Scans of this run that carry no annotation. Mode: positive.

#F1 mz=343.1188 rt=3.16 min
mz,intensity
108.019,14
110.038,16
123.007,12
125.022,15
125.060,14
138.033,14
140.049,20
153.054,26
181.049,100
182.057,15
212.084,13
218.117,12
255.085,12
341.186,23

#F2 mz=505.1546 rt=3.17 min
mz,intensity
95.085,35
137.142,29
139.084,30
162.025,37
177.165,100
181.051,64
206.083,28
265.107,55
265.137,91
267.157,46
281.137,29
283.149,43
291.118,30
305.180,27

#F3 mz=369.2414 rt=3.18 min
mz,intensity
121.065,22
123.045,55
143.095,24
148.048,35
165.097,24
168.085,22
172.087,22
233.177,21
289.142,36
351.212,64
352.208,29
367.135,32
367.178,34
367.206,100

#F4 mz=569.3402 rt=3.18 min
mz,intensity
167.087,41
181.049,59
197.088,46
205.045,100
215.045,35
237.010,58
267.154,37
277.104,32
305.134,38
307.155,41
311.181,33
323.148,41
325.167,31
339.175,40

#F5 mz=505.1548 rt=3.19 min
mz,intensity
121.102,17
133.104,17
137.095,33
151.111,14
165.127,43
177.166,16
181.051,19
191.140,14
209.154,100
210.156,14
265.104,12
265.141,14
267.154,22
365.081,24

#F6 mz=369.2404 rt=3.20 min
mz,intensity
101.042,22
136.052,23
148.051,100
149.056,26
159.046,21
196.132,24
209.156,24
213.122,22
218.127,82
219.129,32
236.140,32
309.163,38
351.213,62
367.206,88

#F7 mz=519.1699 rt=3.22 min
mz,intensity
125.059,43
131.049,40
145.066,61
220.028,49
265.107,67
265.148,63
267.155,77
268.158,47
269.180,47
279.132,100
281.136,48
291.120,83
323.143,43
325.102,49

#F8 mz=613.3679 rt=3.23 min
mz,intensity
181.050,79
182.055,32
223.142,23
246.118,24
267.154,42
268.167,25
339.189,34
351.177,32
353.193,58
354.198,35
367.169,42
367.209,32
369.223,100
370.226,27

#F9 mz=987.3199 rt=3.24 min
mz,intensity
181.048,13
343.102,5
505.131,100
506.134,29
507.134,5

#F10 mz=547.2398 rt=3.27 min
mz,intensity
149.060,41
151.037,45
163.114,42
167.070,48
177.056,54
181.052,36
194.082,31
207.066,39
265.156,38
267.155,100
285.131,69
301.098,32
307.148,46
545.205,40

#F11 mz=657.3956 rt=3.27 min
mz,intensity
123.044,10
137.059,12
140.048,9
151.038,66
153.052,8
155.075,13
169.050,8
181.049,100
182.052,17
209.137,9
267.157,12
271.090,7
295.081,15
296.094,7

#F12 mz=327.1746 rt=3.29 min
mz,intensity
94.039,17
103.055,48
115.055,16
121.068,21
122.037,44
123.006,17
133.065,20
137.060,100
138.060,18
140.056,19
157.066,17
163.079,26
163.133,30
187.075,20

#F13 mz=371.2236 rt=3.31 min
mz,intensity
105.070,24
109.063,14
119.084,19
121.101,31
122.075,19
133.100,28
137.097,19
149.098,12
149.131,19
151.113,27
165.127,100
166.130,15
191.142,31
209.153,58

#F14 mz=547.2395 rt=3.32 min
mz,intensity
123.046,21
137.059,47
210.067,23
244.094,23
267.156,100
269.095,21
285.130,22
293.119,44
297.146,21
305.137,42
307.149,51
319.796,21
350.157,27
351.176,26

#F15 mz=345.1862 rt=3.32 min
mz,intensity
103.053,23
105.069,11
115.054,11
122.036,34
128.063,12
137.060,100
138.062,11
140.048,9
145.063,10
163.080,16
175.074,11
181.049,26
185.115,47
245.096,11

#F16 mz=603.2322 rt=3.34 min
mz,intensity
140.047,24
153.053,40
167.069,25
181.048,100
185.045,22
197.081,36
260.101,30
285.132,48
338.156,22
339.137,38
339.180,24
341.153,22
440.144,24
441.153,55

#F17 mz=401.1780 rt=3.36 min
mz,intensity
115.052,46
156.058,100
159.081,59
167.071,72
182.075,46
202.065,69
217.086,92
247.074,42
248.080,44
264.071,45
269.084,45
271.094,48
315.084,91
383.151,45

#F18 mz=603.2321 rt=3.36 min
mz,intensity
137.059,39
153.052,20
167.070,54
179.067,29
181.048,100
185.040,33
285.129,25
291.120,22
331.119,37
337.160,21
339.178,20
341.151,20
440.143,39
441.154,95

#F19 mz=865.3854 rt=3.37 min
mz,intensity
181.051,5
285.131,47
286.138,7
440.147,6
441.147,7
442.157,4
603.203,100
604.207,29
605.210,8

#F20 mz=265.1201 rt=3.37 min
mz,intensity
102.049,21
115.054,100
116.061,20
117.070,18
127.054,15
128.061,41
145.065,36
147.045,28
148.048,15
156.058,25
173.060,30
175.039,24
190.061,50
217.086,19

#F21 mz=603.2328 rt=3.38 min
mz,intensity
137.060,31
167.067,33
181.048,100
182.052,25
185.043,45
197.079,52
217.084,26
273.106,26
307.150,27
331.114,41
341.153,31
425.109,29
440.144,28
441.151,32

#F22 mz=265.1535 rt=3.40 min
mz,intensity
102.044,33
115.054,100
116.058,43
128.062,48
145.065,67
147.046,39
149.092,40
155.055,28
156.057,28
163.109,46
173.059,36
190.060,97
191.109,40
202.060,31

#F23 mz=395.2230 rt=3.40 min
mz,intensity
109.100,35
123.045,46
133.099,39
141.067,35
163.083,32
167.068,100
170.125,31
181.053,31
185.116,39
215.094,35
235.136,48
251.125,40
377.181,32
393.186,69

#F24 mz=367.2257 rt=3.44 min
mz,intensity
74.074,33
109.063,45
116.069,31
141.068,31
161.093,31
182.067,26
188.998,28
193.086,38
195.109,28
211.103,34
349.199,44
350.207,38
365.154,31
365.191,100

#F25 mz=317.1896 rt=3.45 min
mz,intensity
103.055,6
105.070,14
106.961,8
107.050,100
108.052,10
115.054,8
119.048,8
133.066,23
145.066,12
147.042,6
159.077,13
165.019,12
167.033,16
187.107,9

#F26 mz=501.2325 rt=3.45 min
mz,intensity
95.016,59
108.083,58
131.048,100
147.051,51
151.077,77
154.125,49
165.080,50
199.074,51
283.156,72
311.148,56
314.099,54
331.144,89
499.250,67
499.311,66

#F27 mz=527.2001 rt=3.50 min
mz,intensity
125.059,10
140.047,8
153.054,22
154.062,8
181.050,100
182.052,14
185.081,18
325.091,6

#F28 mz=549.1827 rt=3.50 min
mz,intensity
97.031,34
147.045,35
147.137,33
149.140,34
181.049,60
221.118,38
245.073,46
265.134,34
283.151,58
307.148,84
349.086,39
519.113,34
546.303,40
547.174,100

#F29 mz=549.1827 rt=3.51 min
mz,intensity
121.062,25
133.026,32
166.088,37
176.130,23
181.051,52
203.071,30
221.156,23
305.136,35
307.149,100
363.184,35
365.088,29
365.199,27
533.223,26
547.184,35

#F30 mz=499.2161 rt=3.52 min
mz,intensity
123.079,25
133.104,26
138.054,29
151.039,100
152.045,35
165.060,29
169.048,27
181.052,46
225.086,24
259.094,42
289.142,30
415.668,26
497.247,52
497.277,35

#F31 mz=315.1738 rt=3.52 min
mz,intensity
103.055,5
105.071,23
107.049,100
108.050,9
108.067,5
131.048,4
133.065,28
134.071,7
189.068,4
211.075,5

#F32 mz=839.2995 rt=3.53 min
mz,intensity
131.089,9
140.045,9
151.039,39
163.037,8
181.049,100
182.051,10
283.089,10
295.078,12
314.166,8
325.086,10
451.232,9
453.236,9
549.157,9
550.157,10

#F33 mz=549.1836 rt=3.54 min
mz,intensity
137.057,27
147.121,29
151.069,24
153.051,29
181.052,100
191.028,25
192.041,27
220.034,30
305.140,24
307.151,25
327.109,23
365.161,26
366.137,24
547.274,25

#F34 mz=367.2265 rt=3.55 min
mz,intensity
109.063,23
117.072,29
129.069,23
149.097,42
165.053,23
181.084,23
183.149,26
185.114,62
205.132,27
251.123,49
291.155,37
349.197,100
350.205,27
365.191,96

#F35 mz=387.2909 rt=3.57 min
mz,intensity
178.120,29
205.131,100
206.134,21

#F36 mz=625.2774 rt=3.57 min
mz,intensity
137.060,6
140.048,12
151.038,4
153.056,6
155.069,6
181.050,100
182.054,13
187.107,4
199.059,4
265.142,16
325.086,6
343.102,4

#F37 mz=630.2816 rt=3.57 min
mz,intensity
124.039,14
137.059,9
140.050,9
154.063,7
155.071,6
175.079,7
181.049,100
182.052,22
183.055,13
199.061,7
250.071,6
268.079,15
332.182,7
351.173,7

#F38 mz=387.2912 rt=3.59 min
mz,intensity
178.121,29
179.124,4
205.132,100
206.135,13

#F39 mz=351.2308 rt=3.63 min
mz,intensity
93.068,51
121.101,54
123.028,50
128.075,68
153.089,52
167.071,74
217.158,49
235.095,100
237.114,64
249.149,50
333.198,57
335.219,72
349.160,76
349.197,74

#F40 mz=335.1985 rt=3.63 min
mz,intensity
105.082,71
107.053,72
133.085,100
137.063,71
152.022,71
153.088,71
160.068,74
191.082,75
199.120,86
201.100,74
206.094,74
269.102,78
275.088,72
317.148,75

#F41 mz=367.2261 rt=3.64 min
mz,intensity
86.990,15
125.097,15
167.072,20
185.115,33
195.103,15
233.111,25
233.137,22
249.101,16
251.125,100
293.135,20
303.200,18
330.937,15
349.198,58
365.194,72

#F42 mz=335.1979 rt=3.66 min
mz,intensity
104.016,61
115.049,68
123.044,51
137.062,47
149.121,50
164.074,61
167.079,50
176.072,100
179.069,46
182.078,48
216.070,48
229.038,48
273.150,48
319.162,50

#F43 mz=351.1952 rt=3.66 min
mz,intensity
132.893,20
164.034,24
165.124,27
167.099,35
181.049,19
213.183,24
235.094,100
254.118,20
262.114,20
263.194,19
277.102,57
333.192,36
349.160,44
349.195,51

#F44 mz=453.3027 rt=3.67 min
mz,intensity
123.056,16
155.107,14
164.046,14
171.094,15
249.145,17
266.140,16
268.160,17
323.176,21
435.238,15
435.268,32
436.227,15
450.254,19
451.237,71
451.265,100

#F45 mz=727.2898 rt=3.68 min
mz,intensity
107.049,31
145.102,50
147.084,32
161.093,36
173.095,32
181.049,35
245.138,62
277.097,37
335.181,33
341.179,32
351.128,34
353.214,39
387.235,61
725.240,100

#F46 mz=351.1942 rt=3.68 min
mz,intensity
109.034,23
123.019,25
137.060,26
151.040,40
159.117,22
183.864,22
217.091,22
235.093,100
241.062,23
251.130,33
277.104,32
294.151,25
349.167,32
349.199,55

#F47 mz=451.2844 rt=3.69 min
mz,intensity
151.039,48
223.090,47
249.150,49
251.125,46
267.154,59
269.096,49
313.163,48
433.212,59
434.285,52
435.229,70
435.269,86
449.210,81
449.238,100
449.249,81

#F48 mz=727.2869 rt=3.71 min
mz,intensity
105.069,21
131.085,23
151.040,34
159.120,21
167.069,25
167.087,21
177.131,22
182.059,23
205.048,27
207.142,22
365.198,28
383.141,22
415.137,24
725.240,100

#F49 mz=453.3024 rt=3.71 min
mz,intensity
99.041,14
149.063,21
178.022,15
186.095,23
218.068,15
249.141,23
302.127,16
353.191,19
371.086,15
393.205,17
433.250,19
435.273,30
450.223,15
451.267,100

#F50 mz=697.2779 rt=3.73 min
mz,intensity
137.066,21
151.039,21
167.069,22
181.052,100
183.072,21
210.076,21
323.147,26
335.078,21
335.182,23
351.179,33
351.215,31
357.102,23
424.139,21
695.222,43

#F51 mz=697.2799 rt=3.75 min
mz,intensity
131.084,32
147.076,24
151.036,35
153.056,21
161.060,23
167.070,21
171.110,22
181.048,100
190.022,23
213.127,26
247.045,21
323.136,37
333.161,23
695.236,23

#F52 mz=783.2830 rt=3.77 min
mz,intensity
105.072,71
131.086,85
153.054,76
161.103,75
181.048,100
181.101,69
181.120,69
195.095,84
245.147,67
293.136,70
305.173,68
357.138,78
365.093,93
441.147,76

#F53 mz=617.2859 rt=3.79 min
mz,intensity
95.051,42
107.048,75
121.065,36
143.084,40
167.067,68
199.112,37
305.134,45
307.184,40
317.085,39
335.088,100
349.201,37
351.213,39
418.255,41
614.365,52

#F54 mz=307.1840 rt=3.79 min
mz,intensity
103.056,24
105.000,17
105.067,18
107.050,68
129.070,17
131.049,100
144.054,22
145.100,27
147.076,24
158.068,21
159.050,17
159.081,19
171.081,28
203.037,17

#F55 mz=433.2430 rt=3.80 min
mz,intensity
107.049,100
121.063,19
128.063,19
129.068,16
131.049,79
144.057,25
145.065,25
147.080,36
149.061,34
157.066,16
173.060,27
173.094,24
187.111,20
361.180,22

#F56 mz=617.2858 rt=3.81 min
mz,intensity
107.049,49
137.056,49
145.066,45
161.061,44
161.096,56
167.073,54
187.114,52
331.179,44
335.099,100
336.190,46
363.180,85
437.210,77
561.193,66
615.239,71

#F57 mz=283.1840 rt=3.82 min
mz,intensity
75.898,9
105.073,13
107.050,100
109.103,9
141.068,14
143.087,9
144.072,11
147.084,9
178.074,13
179.096,10
197.069,9
211.074,9
265.137,9
281.175,13

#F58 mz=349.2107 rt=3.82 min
mz,intensity
91.055,62
107.052,63
107.087,57
114.089,68
147.120,57
148.086,89
173.094,70
175.110,64
207.148,66
259.131,59
279.190,57
287.201,66
333.129,58
347.150,100

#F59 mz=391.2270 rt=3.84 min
mz,intensity
97.100,34
107.088,34
117.073,34
132.057,32
157.122,33
163.112,32
171.100,32
189.087,44
213.113,64
233.109,36
251.129,100
258.138,50
373.197,74
389.249,42

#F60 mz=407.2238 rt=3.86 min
mz,intensity
205.081,21
225.112,18
228.079,17
233.114,42
235.126,19
247.132,17
251.125,100
252.132,17
265.136,20
267.138,24
275.128,22
290.910,17
293.134,36
405.188,22

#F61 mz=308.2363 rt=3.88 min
mz,intensity
94.064,12
122.060,67
123.068,46
135.069,8
136.075,42
137.082,10
150.091,12
178.124,9
179.129,29
190.123,12
192.139,25
262.213,21
290.211,100
291.216,19

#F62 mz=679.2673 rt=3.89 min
mz,intensity
121.106,42
125.061,44
151.080,39
177.095,34
185.100,50
214.054,41
230.055,39
289.169,45
349.193,38
351.216,100
352.213,42
365.190,56
505.182,36
677.346,39

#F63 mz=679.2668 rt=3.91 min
mz,intensity
151.079,26
157.099,40
181.061,32
335.184,100
349.168,33
349.198,28
351.213,74
366.199,27
367.209,27
377.185,29
381.220,28
437.268,29
456.142,26
457.143,26

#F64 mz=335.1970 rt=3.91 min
mz,intensity
101.907,47
129.069,78
144.083,49
150.093,48
156.057,59
156.102,53
164.110,50
167.071,100
178.120,49
193.123,70
204.086,49
208.939,54
251.118,48
331.968,55

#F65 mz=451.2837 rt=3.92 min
mz,intensity
117.074,17
223.132,29
223.154,21
245.154,17
249.116,22
251.123,25
252.123,18
335.141,17
335.187,26
336.196,21
377.191,22
433.244,32
449.211,35
449.251,100

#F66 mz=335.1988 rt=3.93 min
mz,intensity
107.091,71
133.037,62
142.081,64
144.081,66
158.111,78
165.045,81
165.069,67
167.066,59
172.105,64
191.150,66
193.077,82
209.140,100
229.102,65
333.155,65

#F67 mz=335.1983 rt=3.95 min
mz,intensity
103.053,57
107.056,66
113.034,55
147.080,100
147.116,65
161.090,57
167.065,67
168.064,55
203.970,63
209.134,55
211.071,57
306.199,58
317.182,55
318.180,54

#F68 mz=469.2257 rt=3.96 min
mz,intensity
95.090,35
182.078,35
194.051,38
209.080,38
225.115,35
271.190,33
277.190,33
297.188,38
325.156,45
437.247,33
450.207,45
466.274,39
467.264,74
467.291,100

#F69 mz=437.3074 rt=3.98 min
mz,intensity
99.914,12
134.106,13
153.021,12
209.074,24
211.097,22
223.130,17
231.129,13
265.106,17
265.143,36
417.226,13
417.254,16
418.231,14
435.233,100
435.265,50

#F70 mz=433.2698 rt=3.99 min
mz,intensity
48.977,58
105.070,100
141.073,59
147.083,62
183.064,62
189.124,62
194.071,65
206.086,60
211.069,58
259.096,67
263.131,81
335.186,58
418.361,62
431.204,96

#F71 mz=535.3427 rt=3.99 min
mz,intensity
210.088,21
226.149,20
237.108,28
267.158,34
293.170,29
297.115,21
323.147,25
335.181,24
338.124,27
339.141,20
343.158,23
365.132,30
517.298,35
533.293,100

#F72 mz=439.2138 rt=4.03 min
mz,intensity
95.049,18
109.065,14
123.078,15
133.099,22
145.103,15
159.115,16
209.080,16
353.212,15
419.235,21
419.280,21
436.237,42
436.288,19
437.250,63
437.288,100

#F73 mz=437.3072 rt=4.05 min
mz,intensity
105.070,10
166.071,12
173.094,14
189.092,10
195.061,13
201.083,9
223.106,10
231.041,10
251.124,11
295.155,14
307.184,17
377.235,10
435.237,100
435.274,59

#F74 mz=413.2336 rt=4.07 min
mz,intensity
118.945,44
123.044,43
125.079,44
127.897,46
131.957,43
149.094,100
174.130,52
181.052,66
193.083,47
203.099,43
209.123,57
233.081,76
313.166,44
411.214,53

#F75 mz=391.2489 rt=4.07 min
mz,intensity
107.083,51
111.079,54
125.094,57
132.082,39
136.050,55
171.100,46
181.095,39
217.143,100
218.150,44
227.126,53
245.138,75
262.116,52
373.217,43
389.191,47

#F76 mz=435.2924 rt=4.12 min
mz,intensity
123.041,33
167.073,27
181.055,28
251.129,28
287.167,25
304.084,23
317.152,32
335.187,77
377.230,31
417.220,23
417.257,100
418.272,31
433.217,32
433.254,37

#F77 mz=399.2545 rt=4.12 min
mz,intensity
64.032,54
107.057,64
118.046,49
119.051,51
135.089,57
145.100,100
147.077,65
169.061,54
171.118,52
196.140,51
212.084,54
255.149,49
269.121,67
315.094,56

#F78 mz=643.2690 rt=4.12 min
mz,intensity
103.056,22
121.031,20
121.101,17
137.058,18
163.074,32
167.070,100
168.072,19
177.054,18
181.050,40
191.070,52
192.076,23
209.085,16
235.092,24
349.203,19

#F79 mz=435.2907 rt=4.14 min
mz,intensity
110.117,44
134.992,45
181.068,57
251.169,46
264.166,44
267.171,43
275.163,70
319.151,66
335.181,91
389.238,51
417.227,59
417.252,79
433.225,100
433.260,73

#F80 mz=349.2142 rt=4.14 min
mz,intensity
81.908,61
93.078,57
95.049,57
119.088,60
131.127,57
143.095,100
151.077,61
154.083,62
161.083,62
186.058,59
224.052,66
240.738,59
259.155,59
333.201,61

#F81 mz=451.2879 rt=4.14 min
mz,intensity
125.099,31
133.100,31
176.114,30
227.125,30
245.136,39
251.127,34
309.170,38
335.184,100
336.183,49
350.199,28
393.234,37
431.243,28
433.261,57
449.256,67

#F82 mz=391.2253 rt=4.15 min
mz,intensity
119.081,56
139.037,57
149.023,74
149.072,61
161.100,55
161.136,61
207.140,55
233.077,59
243.247,56
271.079,55
283.165,66
292.126,54
373.200,75
389.200,100

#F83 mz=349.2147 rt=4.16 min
mz,intensity
95.092,64
107.062,58
109.065,56
131.083,100
141.076,55
153.068,54
159.125,59
164.044,53
171.120,78
181.100,56
205.142,54
251.124,62
263.850,66
267.112,53

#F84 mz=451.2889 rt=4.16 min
mz,intensity
123.046,19
191.105,21
199.137,21
233.118,21
251.124,31
291.154,33
293.135,22
310.152,20
335.183,100
336.190,27
393.224,20
431.247,29
433.257,40
449.248,89

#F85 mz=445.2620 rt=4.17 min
mz,intensity
95.084,15
109.103,32
167.073,15
177.058,16
179.122,16
211.126,16
213.165,17
254.105,17
261.110,100
263.116,19
263.888,17
332.121,17
367.254,15
442.211,18

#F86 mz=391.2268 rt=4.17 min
mz,intensity
109.101,76
115.051,54
117.078,42
130.906,43
147.047,69
151.113,46
151.155,46
229.075,46
273.110,46
276.240,50
345.232,44
373.192,57
389.189,100
389.245,44

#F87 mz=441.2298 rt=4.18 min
mz,intensity
99.049,30
123.085,39
171.097,31
171.118,38
171.136,40
186.071,29
197.076,63
211.091,66
231.050,43
231.126,29
261.111,100
267.118,36
301.174,29
438.246,37

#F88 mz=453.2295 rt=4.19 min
mz,intensity
123.047,11
209.080,43
227.050,18
235.090,14
245.139,15
251.124,16
265.103,23
291.156,11
309.161,12
335.180,14
351.248,11
433.252,14
434.268,12
451.265,100

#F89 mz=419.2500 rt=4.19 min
mz,intensity
121.063,29
125.096,25
139.075,26
147.092,25
148.042,26
157.086,43
167.069,49
171.102,44
213.111,40
227.127,100
231.122,32
233.086,27
245.136,62
335.164,23

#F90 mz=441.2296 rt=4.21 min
mz,intensity
98.934,28
107.049,30
119.084,31
174.049,26
178.867,30
182.903,26
197.076,39
211.094,39
245.133,26
261.111,100
299.156,27
309.262,26
343.240,24
439.223,31

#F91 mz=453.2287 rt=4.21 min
mz,intensity
97.065,16
109.062,19
135.077,17
175.110,17
179.075,17
209.079,22
251.128,29
265.110,32
309.169,17
335.186,43
393.225,19
433.252,19
434.249,18
451.267,100

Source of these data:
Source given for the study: LapTop
Mass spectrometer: maXis
Study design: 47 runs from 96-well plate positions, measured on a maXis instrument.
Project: LapTop v2
